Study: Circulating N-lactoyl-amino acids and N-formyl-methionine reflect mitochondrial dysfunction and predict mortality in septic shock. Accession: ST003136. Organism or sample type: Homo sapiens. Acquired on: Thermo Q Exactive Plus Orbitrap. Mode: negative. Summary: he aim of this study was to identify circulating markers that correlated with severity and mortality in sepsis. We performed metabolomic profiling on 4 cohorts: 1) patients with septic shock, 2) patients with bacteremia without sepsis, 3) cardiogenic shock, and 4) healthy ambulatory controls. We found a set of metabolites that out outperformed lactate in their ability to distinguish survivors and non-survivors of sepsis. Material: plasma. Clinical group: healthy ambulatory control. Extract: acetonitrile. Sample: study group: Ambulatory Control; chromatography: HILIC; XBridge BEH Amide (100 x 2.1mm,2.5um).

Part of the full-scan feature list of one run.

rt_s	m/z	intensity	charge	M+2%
378	89.025	1.5e6	-	-
378	222.062	9.5e5	-	-
379	417.038	7.0e6	1	13
379	499.041	3.2e6	1	12
379	174.088	1.3e6	-	-
379	146.046	1.1e6	-	-
379	581.044	1.0e6	-	-
380	313.053	7.8e7	1	13
380	335.035	2.8e7	1	13
380	156.023	2.1e7	2	-
380	136.033	5.1e6	-	-
380	315.042	4.0e6	1	-
380	343.995	3.8e6	-	-
380	291.084	3.0e6	1	-
380	157.022	2.9e6	2	-
380	375.027	2.7e6	1	13
380	133.014	1.6e6	-	-
380	649.095	1.1e6	-	-
382	101.061	9.2e5	1	-
384	83.025	8.0e5	-	-
385	100.986	9.0e5	-	-
386	233.078	1.1e6	1	-
390	99.007	4.6e6	-	-
390	172.958	8.7e5	-	-
392	118.942	3.2e6	-	-
392	133.014	2.0e6	1	-
393	96.960	8.1e7	1	5
393	194.928	2.2e7	-	-
393	174.937	7.0e6	-	-
393	216.909	2.7e6	-	-
393	112.937	2.5e6	-	-
393	200.945	1.4e6	1	5
393	178.963	9.3e5	-	-
393	101.061	8.9e5	-	-
396	116.929	9.1e5	-	-
397	154.062	2.9e6	1	-
397	99.007	2.4e6	-	-
397	172.958	1.4e6	-	-
398	315.042	6.0e6	1	-
398	296.038	2.5e6	-	-
400	389.051	1.2e7	1	-
401	313.065	6.8e6	1	-
401	605.157	1.9e6	-	-
401	291.250	1.1e6	-	-
401	291.142	8.7e5	-	-
402	145.038	7.5e6	-	-
402	583.174	4.1e6	1	6
402	72.772	3.9e6	-	-
402	123.043	1.5e6	-	-
402	913.212	1.4e6	1	-
402	88.040	1.3e6	-	-
402	145.540	1.2e6	-	-
402	187.072	1.1e6	-	-
402	143.082	9.5e5	-	-
402	643.104	9.3e5	1	-
402	293.807	8.1e5	-	-
403	291.084	1.3e9	1	2
403	329.031	2.6e8	1	1
403	164.012	2.1e8	2	-
403	621.121	1.5e7	1	6
403	659.068	1.1e7	1	6
403	329.532	9.8e6	-	-
403	494.049	8.4e6	2	-
403	333.023	4.8e6	1	-
403	166.008	4.4e6	2	-
403	247.094	3.4e6	1	-
403	273.073	2.2e6	1	-
403	164.510	1.4e6	1	51
403	951.159	1.3e6	1	-
403	165.009	1.2e6	-	-
403	340.022	1.2e6	-	-
403	159.114	1.2e6	-	-
404	351.012	4.1e6	1	-
404	721.068	1.2e6	1	-
408	83.025	8.3e5	1	-
411	96.960	1.1e6	-	-
411	173.009	1.0e6	1	-
412	191.020	6.7e7	1	1
412	111.009	3.7e6	-	-
412	449.153	8.8e5	1	-
419	99.007	8.2e5	-	-
423	343.995	1.3e7	1	2
423	342.000	8.4e5	1	-
425	239.017	4.4e6	1	9
428	315.042	3.3e6	1	2
429	155.002	1.2e6	-	-
460	172.958	2.4e6	-	-
481	172.958	3.0e6	-	-
483	255.108	1.1e6	1	-
485	173.104	8.0e6	1	-
486	131.083	3.9e6	1	-
491	145.098	2.3e7	1	-
491	146.102	1.6e6	1	-
491	154.062	9.6e5	1	-
491	159.114	9.3e5	1	-
492	319.064	1.2e6	1	7
502	155.002	1.3e6	-	-
513	172.958	3.1e6	-	-
523	155.002	1.4e6	-	-
542	342.000	1.2e6	-	-
543	343.995	1.8e7	1	-
543	155.002	1.4e6	-	-
551	96.970	1.6e6	-	-
551	155.002	1.4e6	-	-
555	172.958	2.4e6	-	-
574	116.929	8.7e5	-	-
619	89.025	1.1e6	-	-
628	172.958	4.0e6	-	-
638	89.025	1.1e6	-	-
640	172.958	4.2e6	1	-
642	141.017	2.8e6	-	-
661	172.958	3.9e6	-	-
668	172.958	4.3e6	-	-
689	96.970	1.5e6	-	-
689	89.025	1.2e6	-	-
693	116.929	1.5e6	-	-
699	92.035	8.2e5	-	-
700	172.958	4.2e6	-	-
723	89.025	1.2e6	-	-
728	172.958	4.1e6	-	-
728	89.025	1.1e6	-	-
746	172.958	4.2e6	-	-
750	89.025	1.2e6	-	-
790	89.025	1.2e6	-	-
794	172.958	5.0e6	-	-
803	89.025	1.1e6	-	-
804	116.929	1.1e6	-	-
806	172.958	5.4e6	1	-
814	172.958	5.6e6	1	-
814	89.025	1.1e6	-	-
823	89.025	1.1e6	-	-
853	172.958	7.0e6	-	-
853	141.017	1.9e6	-	-
853	116.929	1.3e6	-	-
854	255.233	1.4e6	1	-
857	283.265	1.2e6	1	-
862	116.929	1.7e6	-	-
862	166.984	1.2e6	-	-
863	141.017	2.4e6	-	-
866	232.979	1.1e6	-	-
869	232.925	1.0e6	-	-
875	94.981	1.9e6	-	-
888	172.958	9.0e6	1	7
888	196.994	1.3e6	-	-
888	154.948	1.2e6	-	-
888	315.042	1.0e6	1	2
888	173.958	9.0e5	1	2
908	119.017	1.3e6	-	-
910	94.981	3.1e6	-	-
922	94.981	3.4e6	-	-
926	83.025	1.2e6	-	-
